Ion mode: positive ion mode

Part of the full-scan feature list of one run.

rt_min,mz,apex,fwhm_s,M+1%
9.04,143.961,1.5e1,6,-
9.04,184.978,1.4e1,6,-
9.07,141.958,3.5e1,5,-
9.10,369.146,8.3e1,5,-
9.10,489.073,2.9e1,5,-
9.11,489.196,8.5e1,4,-
9.11,425.108,8.4e1,4,-
9.11,826.191,7.3e1,4,72
9.11,487.075,5.3e1,5,-
9.11,797.261,5.3e1,5,-
9.11,811.242,3.0e1,5,-
9.11,268.118,2.6e1,3,-
9.11,122.076,1.9e1,2,-
9.12,486.071,8.0e1,5,-
9.12,366.019,3.1e1,4,-
9.12,263.080,2.7e1,5,-
9.12,119.056,2.1e1,3,-
9.12,111.524,1.5e1,4,-
9.12,370.148,2.7e1,6,-
9.12,812.235,1.6e1,4,-
9.13,1461.197,1.9e1,6,-
9.20,139.986,1.7e1,4,-
9.22,186.955,4.6e1,13,-
9.25,112.018,5.1e1,44,-
9.27,100.513,2.4e1,12,-
9.29,143.962,1.7e1,7,-
9.29,169.981,1.5e1,13,-
9.31,130.969,5.2e1,67,-
9.34,111.523,1.5e1,8,-
9.37,141.962,4.4e1,20,-
9.37,110.022,2.6e1,29,-
9.39,115.968,2.2e1,28,-
9.39,130.010,1.8e1,12,-
9.40,288.281,4.1e1,4,15
9.42,113.968,5.5e1,14,-
9.42,186.956,3.8e1,10,-
9.42,158.005,3.3e1,14,-
9.44,111.524,1.6e1,6,-
9.45,128.954,4.5e1,41,-
9.45,337.263,1.5e1,4,-
